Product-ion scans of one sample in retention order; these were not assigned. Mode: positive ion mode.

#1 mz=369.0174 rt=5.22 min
strong (>30%): 164.9750 189.0351 229.1110 237.1090 276.9783 291.8868 297.9890 305.0451 341.1701 348.0040 348.9994 356.0188 359.0185 367.3229

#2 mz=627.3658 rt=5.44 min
strong (>30%): 624.0347
medium (5-30%): 149.0235 191.9561 281.0425 315.2014 413.9856 415.2704 437.1942 460.9765 562.1259 609.3667 622.0223 625.0390 625.2935

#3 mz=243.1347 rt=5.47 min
strong (>30%): 243.1327
medium (5-30%): 167.0834 198.1395 201.0027 232.0821
weak (<5%): 227.0938

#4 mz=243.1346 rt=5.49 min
strong (>30%): 243.1333
medium (5-30%): 98.9860 159.1143 160.0766 173.0282 174.0164 180.0825 195.9853 207.1458 224.1407 226.1191 228.1373 241.0593

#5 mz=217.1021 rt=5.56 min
strong (>30%): 217.1024
medium (5-30%): 84.9577 159.0176 163.1488 195.1687 199.1024 211.0243 211.9942
weak (<5%): 188.0236

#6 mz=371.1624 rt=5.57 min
strong (>30%): 338.9923 349.0086 371.1617
medium (5-30%): 129.0608 211.1143 226.1123 243.9322 245.0679 246.9257 270.9235 327.2002 341.0232 347.0274 360.0075

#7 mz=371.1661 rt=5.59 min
strong (>30%): 358.0086 371.1647
medium (5-30%): 159.0487 211.1071 247.9348 252.9313 265.9316 274.9322 293.2140 309.9786 327.1752 329.6774 348.9997 355.0369

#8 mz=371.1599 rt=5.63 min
strong (>30%): 349.0071 371.1632
medium (5-30%): 247.9270 273.9641 298.7455 299.1446 311.9423 329.0093 336.7095 338.7409 343.4208 350.1911 357.9986 360.0143

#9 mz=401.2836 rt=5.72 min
strong (>30%): 282.2827 401.2874
medium (5-30%): 115.9621 153.0127 229.9253 254.9220 318.0107 323.1396 348.0701 359.0534 366.9926 381.3223 399.2345 399.3164

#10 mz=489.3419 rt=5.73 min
strong (>30%): 401.1705 419.1783 437.1849 442.1898 489.3406
medium (5-30%): 141.0963 277.0031 295.0121 302.9428 383.1527 420.1756 424.1689 425.1818 460.1946

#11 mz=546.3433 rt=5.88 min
strong (>30%): 546.3376
medium (5-30%): 91.0730 115.9565 124.0790 134.9950 139.0762 177.1094 222.1845 232.1303 241.9587 307.2755 478.0490 481.2598 543.2523

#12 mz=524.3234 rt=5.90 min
strong (>30%): 524.3257
medium (5-30%): 97.1033 133.0926 161.0491 163.0157 307.2637 338.0251 401.1784 475.7195 479.1439 508.0156 509.2676 521.0651 521.3469

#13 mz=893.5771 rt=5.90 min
strong (>30%): 893.5852
medium (5-30%): 257.1385 277.1044 284.0642 286.0251 301.0909 366.8347 504.7640 531.6299 723.1947 768.3251 804.0052 828.1544 873.8299

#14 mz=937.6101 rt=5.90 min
strong (>30%): 937.6097
medium (5-30%): 351.2798 444.5052 511.1164 560.9294 579.7115 713.9566 714.0550 730.9313 819.2336 851.8423 912.8380 921.4469 935.4485

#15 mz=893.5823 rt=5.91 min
strong (>30%): 893.5760
medium (5-30%): 180.9307 201.0168 311.1703 459.1242 809.9792 890.5608
weak (<5%): 327.2313 477.2142 533.2859 554.1547 690.1074 740.0492 743.6266

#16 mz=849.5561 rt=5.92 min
strong (>30%): 849.5572
medium (5-30%): 125.0957 126.1021 177.0146 307.2561 331.0410 341.0410 383.2225 419.1958 474.7388 563.6385 645.0355 679.4031 847.2897

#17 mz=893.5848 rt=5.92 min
strong (>30%): 893.5786
medium (5-30%): 169.1121 233.0947 347.0802 393.4837 396.9750 411.2047 624.9923 677.2200 752.0762 816.8868 840.5051 867.0060 877.3521

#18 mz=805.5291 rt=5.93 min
strong (>30%): 805.5312
medium (5-30%): 149.0567 262.2368 263.0874 339.0443 416.1812 451.1981 483.2201 590.8701 729.6674 767.0852 780.9415 790.3082 802.5099

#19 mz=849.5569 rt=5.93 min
strong (>30%): 849.5566
medium (5-30%): 107.0807 219.0130 224.9651 408.1644 419.1917 581.2900 623.0180 677.8080 680.8919 736.4607 741.4576 803.6140 846.5206

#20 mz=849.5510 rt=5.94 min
strong (>30%): 849.5573
medium (5-30%): 189.1150 232.0637 337.2108 343.2245 390.9232 433.1917 449.0734 535.6436 593.9881 606.9033 644.0034 666.8971 736.4569

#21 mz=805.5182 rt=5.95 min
strong (>30%): 805.5264
medium (5-30%): 89.0600 115.0741 123.1135 133.0835 233.1503 275.1633 341.1548 439.8806 657.7607 751.1937 770.1432 792.9590 802.7405

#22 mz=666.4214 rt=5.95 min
strong (>30%): 666.4220
medium (5-30%): 221.0654 221.1390 241.1183 267.9402 338.2404 352.9455 419.2299 426.3353 526.6928 601.2772 624.3453 663.4186 663.9393

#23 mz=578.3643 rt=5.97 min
strong (>30%): 578.3712
medium (5-30%): 89.0571 99.9830 120.9906 146.0908 255.0584 295.1619 338.2347 344.1169 468.0356 531.6378 563.4796 575.8627 576.2158

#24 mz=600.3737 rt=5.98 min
strong (>30%): 600.3791
medium (5-30%): 89.0595 243.1494 300.8679 499.6688 567.0859 574.9201 597.3564 597.8951
weak (<5%): 133.0822 221.1620 281.0034 578.3427 589.8837

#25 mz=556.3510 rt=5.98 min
strong (>30%): 556.3448
medium (5-30%): 80.0540 99.9841 124.0791 133.0865 144.0762 193.1213 250.1307 313.2096 398.0759 439.0287 480.6734 494.8626 553.8718

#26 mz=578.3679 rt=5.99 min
strong (>30%): 578.3682
medium (5-30%): 124.0730 133.0825 146.0851 177.1104 209.0528 239.1431 249.0350 301.2762 391.9956 497.7160 575.3842 575.8602 576.6716

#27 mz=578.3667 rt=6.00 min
strong (>30%): 578.3639
medium (5-30%): 133.0841 177.1151 221.1363 233.0709 576.3901
weak (<5%): 87.0454 182.1023 199.1255 223.1288 347.1945 476.1984 563.9693 575.3461

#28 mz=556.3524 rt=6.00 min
strong (>30%): 556.3464
medium (5-30%): 85.1008 111.1161 114.0616 133.0843 166.0847 177.1092 199.1293 264.1477 327.0904 516.0590 553.3320 553.8367 554.3428

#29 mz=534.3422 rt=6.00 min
strong (>30%): 534.3380
medium (5-30%): 89.0550 177.1132 196.0824 265.1658 275.1404 295.0012 334.2356 350.8990 497.3726 500.1608 500.2876 520.9764 531.8505

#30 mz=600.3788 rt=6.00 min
strong (>30%): 600.3792
medium (5-30%): 133.0854 136.0828 221.1339 232.1259 353.2106 372.2588 385.1686 433.2022 507.1457 541.3663 597.3691 597.9095 598.3895

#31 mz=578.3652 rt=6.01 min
strong (>30%): 578.3646
medium (5-30%): 85.0993 89.0576 133.0855 177.1150 199.1287 221.1353 541.3292 575.3545 575.8544 576.3495
weak (<5%): 265.1868 401.9745 456.2487

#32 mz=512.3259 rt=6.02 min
strong (>30%): 512.3198
medium (5-30%): 80.0560 85.0971 133.0829 155.0962 177.1091 188.0322 188.1021 291.0699 338.1499 418.2520 451.1834 467.2226 509.3104

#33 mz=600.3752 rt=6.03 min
strong (>30%): 600.3799
medium (5-30%): 155.0985 221.1233 228.2047 245.1379 287.1869 303.7286 347.7147 352.1622 475.6545 514.0765 537.1078 597.3729 598.3865

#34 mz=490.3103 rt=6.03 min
strong (>30%): 490.3085
medium (5-30%): 89.0596 133.0778 155.0987 177.1068 213.0847 220.0498 240.9812 301.7047 338.2191 381.0617 453.7839 456.0434 487.8168

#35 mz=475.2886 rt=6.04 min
strong (>30%): 475.2869
medium (5-30%): 89.0587 117.0902 133.0871 168.1031 177.1128 227.2031 395.2303 423.4975 431.2936 433.1953 452.0916 454.2133 473.5236

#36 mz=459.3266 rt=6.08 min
strong (>30%): 459.3303
medium (5-30%): 415.1807 416.1940 433.1977 441.3628 451.2091 457.2982
weak (<5%): 89.0564 169.0868 175.0963 297.8015 306.1601 382.8734 430.4428

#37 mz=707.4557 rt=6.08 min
strong (>30%): 707.4573
medium (5-30%): 507.2827 644.0186 705.4691
weak (<5%): 133.0796 184.0475 225.8840 252.1375 254.9420 259.0856 273.9857 275.1347 276.1571 371.2411

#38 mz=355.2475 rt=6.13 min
strong (>30%): 355.2441
medium (5-30%): 111.1201 239.2412 243.0338 250.9480 275.0793 295.0073 305.0735 330.7708 331.2905 333.2978 340.1040 340.2813 353.2540

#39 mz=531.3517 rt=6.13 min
strong (>30%): 531.3507
medium (5-30%): 513.3302
weak (<5%): 211.9477 223.1247 235.1818 245.1380 331.1714 341.8729 371.1886 437.0983 445.0681 477.0332 528.6414 529.3339

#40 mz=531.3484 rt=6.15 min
strong (>30%): 531.3494
medium (5-30%): 200.1083 210.1139 243.1610 265.1621 289.0701 329.1948 330.8400 417.7347 452.4950 528.3186 528.6469 529.3651 529.4028

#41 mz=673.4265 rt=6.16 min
strong (>30%): 673.4202
medium (5-30%): 89.0591 133.1462 221.1301 242.3077 243.1499 265.1698 279.2054 309.1960 333.1157 384.8575 572.0607 670.4407 671.4449

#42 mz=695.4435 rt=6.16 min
strong (>30%): 693.4739 695.4369
medium (5-30%): 87.0452 99.1169 111.0814 193.0643 221.1301 243.1462 265.1600 341.0034 381.1415 419.2580 677.7389 692.9584

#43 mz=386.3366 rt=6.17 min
strong (>30%): 131.0803 282.2696 343.3296 386.3341
medium (5-30%): 225.0221 267.1097 280.1567 326.3001 334.0640 335.0648 339.3873 342.9231 344.3358 369.3144

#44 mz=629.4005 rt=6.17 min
strong (>30%): 629.3956
medium (5-30%): 87.0429 89.0564 114.1359 133.0838 144.0718 243.0423 598.7144 626.3915 626.9036 627.4216
weak (<5%): 188.1000 552.3269 593.6238

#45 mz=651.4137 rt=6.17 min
strong (>30%): 651.4069
medium (5-30%): 177.1119 184.0730 213.1614 225.0960 234.0709 268.2143 271.2644 424.7220 528.6458 560.8422 648.3689 648.9372 649.4452

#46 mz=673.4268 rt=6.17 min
strong (>30%): 673.4283
medium (5-30%): 90.0632 221.1379 263.1371 392.2900 394.2318 482.8893 577.1708 602.0206 670.4093 670.9305 671.4592
weak (<5%): 167.1056 265.1687

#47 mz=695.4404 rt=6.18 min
strong (>30%): 693.4840 695.4399
medium (5-30%): 99.1232 177.1086 379.8099 425.9895 477.1442 599.4039 657.0432 692.9370
weak (<5%): 223.0955 459.2253 471.0189 488.3194

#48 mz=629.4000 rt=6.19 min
strong (>30%): 629.3954
medium (5-30%): 89.0565 177.1148 201.1649 212.0027 386.1397 439.9240 549.9489 575.2686 585.5918 626.3162 626.3918 626.9123 627.4081

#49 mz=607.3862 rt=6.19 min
strong (>30%): 607.3850
medium (5-30%): 89.0566 133.0848 177.1014 604.0501 604.3781 605.3834 605.4247
weak (<5%): 177.1221 271.2724 485.0089 565.9637 596.9001 604.9175

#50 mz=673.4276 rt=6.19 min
strong (>30%): 673.4238
medium (5-30%): 671.4313
weak (<5%): 113.1294 117.0920 133.0564 133.0851 137.0966 301.7255 363.9556 646.6768 648.0780 659.4763 670.4305 670.9421

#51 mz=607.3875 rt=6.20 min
strong (>30%): 607.3867
medium (5-30%): 155.0994 604.9062 605.3794 605.4215
weak (<5%): 89.0597 133.0784 146.0944 177.1156 199.1221 320.1734 477.5757 563.3524 604.3678

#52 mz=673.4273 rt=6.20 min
strong (>30%): 673.4249
medium (5-30%): 89.0582 161.1293 177.1123 243.1397 318.1913 321.2575
weak (<5%): 124.0809 127.1448 133.0857 134.0894 210.1169 259.0829 309.1982

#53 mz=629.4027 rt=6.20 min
strong (>30%): 629.3995
medium (5-30%): 177.1139 626.3752 626.9048
weak (<5%): 133.0799 232.1295 239.1599 364.1736 442.1189 519.0269 532.0475 606.3354 621.4138 627.3967

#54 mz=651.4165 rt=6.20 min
strong (>30%): 649.4484 651.4124
medium (5-30%): 133.0822 648.9241
weak (<5%): 89.0579 201.0499 262.9187 275.0381 315.3015 380.0459 399.2827 455.9914 627.3479 640.9160

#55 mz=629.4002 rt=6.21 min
strong (>30%): 629.3975
medium (5-30%): 133.0845 221.1371 626.9086 627.4210
weak (<5%): 89.0611 124.0781 254.1390 265.1650 539.3300 547.0117 618.4139 618.9075 627.3289

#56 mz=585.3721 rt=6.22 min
strong (>30%): 585.3720
medium (5-30%): 89.0582
weak (<5%): 99.1133 131.0678 133.0810 177.1066 221.1391 399.9582 542.0014 562.2714 578.3762 582.3589 582.8765 583.3903

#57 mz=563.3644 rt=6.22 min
strong (>30%): 563.3594
medium (5-30%): 85.0997 177.1114 561.3898
weak (<5%): 133.0831 199.1230 210.1102 221.1388 245.0665 251.0558 299.2171 315.1471 498.0254 560.3434

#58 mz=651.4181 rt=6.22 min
strong (>30%): 651.4116
medium (5-30%): 133.0842 177.1172 527.3148 648.9361 649.4381
weak (<5%): 85.1007 131.0674 177.1669 188.1077 493.9193 560.3364 640.9142 648.4149

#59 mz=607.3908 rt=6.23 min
strong (>30%): 607.3856
medium (5-30%): 133.0853 177.1102 221.1369 604.8762 604.9130 605.4192
weak (<5%): 89.0636 155.0991 165.0898 199.1235 323.2712 604.3726 604.4183

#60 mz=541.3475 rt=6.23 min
strong (>30%): 541.3458
medium (5-30%): 89.0573 146.0954 538.3342
weak (<5%): 133.0849 166.0926 188.1070 251.1907 261.0752 333.1718 394.8392 450.2802 479.1565 527.3251

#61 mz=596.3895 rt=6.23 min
strong (>30%): 596.3893
medium (5-30%): 99.1135 133.0921 210.1100 232.1282 379.1867 425.5019 439.2466 505.2898 509.2647 529.0731 563.8548 571.3389 593.2968

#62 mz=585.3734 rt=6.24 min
strong (>30%): 585.3707
medium (5-30%): 221.1378 574.3824
weak (<5%): 85.1000 89.0572 177.1107 188.1058 199.1216 558.0175 582.3412 582.3745 582.9073 583.3597 583.3893

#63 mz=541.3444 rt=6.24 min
strong (>30%): 541.3453
medium (5-30%): 155.0973 177.1093 538.3372 538.8716
weak (<5%): 83.0484 85.0995 89.0594 113.1457 124.0829 144.0776 199.1239 538.8165 539.3746

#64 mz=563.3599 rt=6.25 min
strong (>30%): 563.3562
medium (5-30%): 85.0971 89.0563 177.1126 561.3870
weak (<5%): 144.0772 155.0999 175.0996 243.1495 355.1947 509.9934 552.3710 553.3307 560.3568

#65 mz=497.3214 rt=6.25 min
strong (>30%): 497.3180
medium (5-30%): 133.0841 177.1139 343.3300 494.3099 494.8174 495.3161 495.8102
weak (<5%): 166.0874 323.2314 406.7465 437.6987 492.3095 495.3859

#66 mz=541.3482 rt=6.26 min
strong (>30%): 541.3456
medium (5-30%): 89.0599 133.0826 177.1106 538.3313
weak (<5%): 85.0985 146.0924 199.1263 221.1425 254.1407 439.2479 531.6749 538.8633 539.8317

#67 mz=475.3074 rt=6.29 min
strong (>30%): 475.3088
medium (5-30%): 89.0576 133.0847 177.1096 199.1252
weak (<5%): 155.0981 221.1337 443.7242 454.7787 467.2211 472.2983 472.7892 473.3348 473.7908

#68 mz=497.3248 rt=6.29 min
strong (>30%): 497.3188
medium (5-30%): 133.0831 494.8120
weak (<5%): 89.0613 102.0680 124.0792 127.1464 155.0987 164.1054 177.1130 199.1205 298.9455 494.3099 495.2991

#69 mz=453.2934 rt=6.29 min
strong (>30%): 453.2922
medium (5-30%): 85.1053 133.0829 177.1092
weak (<5%): 89.0581 123.1144 124.0767 134.0889 177.0461 201.1616 221.1407 252.0829 428.7777 451.7786

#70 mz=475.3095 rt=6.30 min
strong (>30%): 475.3056
medium (5-30%): 472.2967 473.3372
weak (<5%): 89.0595 107.0710 133.0871 155.0969 177.1111 188.0941 221.1384 243.1532 373.2039 472.8149 473.3002

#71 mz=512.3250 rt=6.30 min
strong (>30%): 512.3260
medium (5-30%): 85.1024 89.0605 133.0840 228.1765 327.2087 509.3275
weak (<5%): 102.0669 210.1162 243.1452 263.0671 417.2421 479.4827 492.7153

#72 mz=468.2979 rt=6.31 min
strong (>30%): 468.2984
medium (5-30%): 89.0580 177.1119
weak (<5%): 102.0677 133.0845 144.0771 146.0941 155.0997 221.1349 232.1271 233.0734 403.1761 465.7885 466.2920

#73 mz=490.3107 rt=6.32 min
strong (>30%): 490.3107
medium (5-30%): 487.3624 488.3560
weak (<5%): 133.0830 151.0996 205.1598 217.9919 283.1763 312.1487 316.2287 387.9056 395.7483 438.9771 480.3205

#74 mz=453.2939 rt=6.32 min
strong (>30%): 453.2923
medium (5-30%): 85.1002 89.0585 133.0842 177.1094 450.2820 450.7830 451.2806
weak (<5%): 168.1052 208.1316 232.1294 428.8529 442.3091 451.7334

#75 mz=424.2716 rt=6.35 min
strong (>30%): 424.2721
medium (5-30%): 89.0572 421.7634
weak (<5%): 85.1024 111.0725 124.0739 133.0858 160.9204 171.0798 295.1524 391.7321 400.7869 421.2579 422.2655

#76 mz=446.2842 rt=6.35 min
strong (>30%): 446.2859
medium (5-30%): 89.0577 443.3354 443.7834 444.3357
weak (<5%): 86.1068 177.1120 191.1753 199.1164 269.1832 301.0680 427.3503 443.2821 444.2832

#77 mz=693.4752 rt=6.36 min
strong (>30%): 693.4759
weak (<5%): 672.4886

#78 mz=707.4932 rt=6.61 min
strong (>30%): 707.4922
weak (<5%): 418.3092

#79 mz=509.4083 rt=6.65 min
strong (>30%): 89.0581 133.0847 177.1105 183.2125 327.2017 509.4010
medium (5-30%): 99.1141 113.0743 134.0882 158.0887 254.1832 315.2916 328.2021 329.2070

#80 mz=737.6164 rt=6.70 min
strong (>30%): 131.0798 369.3104 370.3136
medium (5-30%): 114.0550 132.0861 371.3188 735.4857
weak (<5%): 270.3133 391.2865

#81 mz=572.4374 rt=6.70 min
strong (>30%): 388.2837 388.7860 572.4339
medium (5-30%): 389.2899 389.7859 407.2554 425.2693 553.4257 570.4580
weak (<5%): 282.2798 374.2429 379.7866 413.3785 511.3761

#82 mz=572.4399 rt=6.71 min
strong (>30%): 388.2867 388.7865 572.4374
medium (5-30%): 89.0616 371.2292 389.2887 391.2960 392.2835 407.2617 408.8076 425.2690 553.4270 570.4500 570.8613

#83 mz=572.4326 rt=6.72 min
strong (>30%): 388.2825 388.7805 391.2907 553.4367 572.4373
medium (5-30%): 85.0998 89.0597 228.0967 389.2891 397.7923 569.3760 570.3555 570.4682 570.8701

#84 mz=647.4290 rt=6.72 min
strong (>30%): 647.4374
medium (5-30%): 176.0679 261.1467 285.2171 365.1668 418.1493 425.2683 442.9709 598.0353 610.3986 643.9309 644.3794 644.4232 645.4160

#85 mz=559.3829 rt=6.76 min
strong (>30%): 559.3853
medium (5-30%): 179.1008 251.0788 261.1391 277.0544 293.0850 321.2328 330.8383 338.2538 391.2942 425.2411 457.2723 467.9862 556.8455

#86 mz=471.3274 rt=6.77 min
strong (>30%): 177.1097 209.1234 224.1549 370.1100 403.0241 421.3536 425.2601 427.2036 430.2908 453.2985 454.0144 463.4170
medium (5-30%): 400.1941 452.3804

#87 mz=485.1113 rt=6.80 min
strong (>30%): 485.1162
medium (5-30%): 225.0643 245.0669 277.0006 283.1650 359.3066 376.0725 466.4002 469.3391 473.3253 482.3113 482.3828 482.8212 483.4330

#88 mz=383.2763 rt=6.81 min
strong (>30%): 383.2762
medium (5-30%): 113.0736 135.0453 149.9463 213.0668 258.9804 261.0960 283.1740 309.2797 312.9619 313.2189 331.2128 350.1306 381.2409

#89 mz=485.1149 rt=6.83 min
strong (>30%): 482.8112 485.1082
medium (5-30%): 201.1482 221.0809 225.1203 283.1704 302.0583 327.1985 402.0768 443.3394 467.3859 482.3117 482.3524 482.4248

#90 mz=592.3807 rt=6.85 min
strong (>30%): 592.3820
medium (5-30%): 80.0557 89.0583 103.0754 221.1362 225.1070 232.1233 270.3127 341.2540 481.2874 544.0504 589.3989 589.4333 590.4330

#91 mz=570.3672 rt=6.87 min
strong (>30%): 570.3685
medium (5-30%): 80.9451 177.1172 179.0772 183.1354 243.1178 245.0270 343.9632 374.9915 418.3419 514.2099 537.6412 565.4437 567.3632
